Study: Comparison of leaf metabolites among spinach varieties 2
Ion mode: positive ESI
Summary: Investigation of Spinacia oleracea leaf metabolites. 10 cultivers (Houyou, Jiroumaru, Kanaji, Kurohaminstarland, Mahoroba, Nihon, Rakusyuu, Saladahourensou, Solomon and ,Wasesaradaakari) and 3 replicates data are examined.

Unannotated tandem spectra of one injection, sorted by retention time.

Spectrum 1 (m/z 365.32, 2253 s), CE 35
-----
305.35=214
306.33=999
-----

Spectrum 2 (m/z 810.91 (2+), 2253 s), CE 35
-----
666.01=292
680.09=866
722.66=200
736.30=956
736.99=999
788.13=276
793.21=157
1065.47=129
1164.54=223
1165.55=157
-----

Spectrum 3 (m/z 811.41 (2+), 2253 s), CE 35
-----
666.10=123
680.13=519
680.98=109
723.16=114
736.63=999
737.47=228
788.55=131
793.56=111
1164.48=135
1165.55=123
-----

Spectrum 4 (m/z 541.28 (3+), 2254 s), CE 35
-----
491.56=134
498.10=36
509.90=87
525.73=80
680.39=46
736.75=999
737.50=91
-----

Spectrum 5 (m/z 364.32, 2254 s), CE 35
-----
305.31=999
-----

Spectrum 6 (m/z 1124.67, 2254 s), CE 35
-----
994.58=68
995.55=74
1038.68=36
1065.64=841
1066.62=999
1096.74=33
1105.65=181
1106.66=248
-----

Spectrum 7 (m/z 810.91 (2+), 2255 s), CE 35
-----
666.08=126
679.87=330
680.51=214
722.60=154
736.59=999
737.44=155
787.79=152
788.64=112
1164.53=180
1165.56=101
-----

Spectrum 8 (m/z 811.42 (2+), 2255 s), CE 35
-----
666.23=139
679.85=163
680.48=361
722.84=120
736.74=999
737.46=275
788.29=182
1164.52=106
1165.53=137
1222.56=57
-----

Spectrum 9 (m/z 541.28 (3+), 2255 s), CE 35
-----
491.56=119
509.82=79
525.87=64
680.21=50
736.77=999
737.40=67
-----

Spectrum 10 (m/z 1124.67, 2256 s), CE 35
-----
994.65=67
995.64=66
1038.78=48
1065.60=839
1066.62=999
1096.71=32
1105.65=190
1106.68=244
-----

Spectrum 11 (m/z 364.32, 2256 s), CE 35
-----
305.33=999
-----

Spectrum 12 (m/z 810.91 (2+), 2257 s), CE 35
-----
666.04=126
680.04=489
722.74=135
736.52=999
737.40=121
787.89=82
788.54=101
1065.47=99
1164.56=164
1165.58=80
-----

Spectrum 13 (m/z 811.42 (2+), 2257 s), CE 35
-----
666.19=122
680.21=491
680.91=101
722.77=141
736.71=999
737.41=233
788.32=187
793.83=79
1164.54=128
1165.54=143
-----

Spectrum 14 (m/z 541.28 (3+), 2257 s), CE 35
-----
491.63=115
497.95=34
509.90=96
525.83=84
680.28=63
736.81=999
737.43=71
-----

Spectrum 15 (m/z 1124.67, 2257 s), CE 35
-----
995.64=70
1038.68=32
1065.78=303
1066.68=999
1096.72=36
1105.90=70
1106.75=256
-----

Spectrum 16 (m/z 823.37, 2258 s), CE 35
-----
553.73=390
554.41=457
682.65=259
683.69=458
691.98=295
703.60=282
725.91=387
740.60=411
756.62=357
813.71=999
-----

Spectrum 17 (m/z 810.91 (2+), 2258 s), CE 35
-----
666.11=162
679.83=300
680.47=308
723.14=87
736.58=999
737.43=132
787.85=108
788.61=109
793.25=98
1164.55=183
-----

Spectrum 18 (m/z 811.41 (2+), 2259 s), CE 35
-----
665.82=84
680.12=463
681.01=116
722.44=71
736.67=999
737.47=238
787.80=92
788.67=139
1164.55=122
1165.53=130
-----

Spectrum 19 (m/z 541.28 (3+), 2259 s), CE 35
-----
491.52=144
498.01=37
509.83=81
525.99=90
680.19=48
736.74=999
737.40=85
-----

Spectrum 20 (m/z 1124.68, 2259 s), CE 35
-----
994.62=65
995.62=66
1038.74=35
1065.69=999
1066.64=964
1095.65=35
1096.68=39
1105.73=247
1106.72=254
-----

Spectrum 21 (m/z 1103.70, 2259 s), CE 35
-----
486.39=321
487.41=196
648.25=191
649.34=301
665.45=678
666.37=999
667.38=917
893.54=182
1045.46=364
1085.57=803
-----

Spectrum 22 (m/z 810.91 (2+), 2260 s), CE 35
-----
665.82=104
680.07=550
722.43=121
736.61=999
737.48=111
788.08=161
1065.49=76
1164.54=189
1165.55=102
1221.59=70
-----

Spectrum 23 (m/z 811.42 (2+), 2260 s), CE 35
-----
666.53=129
679.90=352
680.55=428
723.12=129
736.31=547
737.07=999
787.90=123
788.58=179
1164.59=186
1165.53=146
-----

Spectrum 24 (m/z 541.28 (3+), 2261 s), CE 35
-----
491.54=134
498.04=44
509.86=103
526.01=53
680.27=38
736.78=999
737.47=60
-----

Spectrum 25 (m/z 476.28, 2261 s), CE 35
-----
261.34=55
335.27=707
415.33=99
458.16=999
-----

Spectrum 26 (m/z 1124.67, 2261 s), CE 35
-----
994.63=58
995.72=76
1037.68=33
1038.64=33
1065.65=931
1066.63=999
1095.68=33
1096.71=36
1105.71=215
1106.69=270
-----

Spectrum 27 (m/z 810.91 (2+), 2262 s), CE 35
-----
665.87=89
680.08=512
722.65=113
736.60=999
737.44=91
788.08=202
1065.47=66
1164.56=191
1165.57=92
1221.53=68
-----

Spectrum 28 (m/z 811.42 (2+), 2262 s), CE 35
-----
666.54=96
680.13=500
681.02=125
722.77=114
736.67=999
737.48=227
788.19=237
793.69=82
1164.53=142
1165.56=119
-----

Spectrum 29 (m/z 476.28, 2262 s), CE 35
-----
243.28=35
261.33=59
335.31=716
415.31=83
458.21=999
-----

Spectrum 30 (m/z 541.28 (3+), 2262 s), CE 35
-----
491.53=144
509.89=88
525.77=66
680.19=48
736.84=999
-----
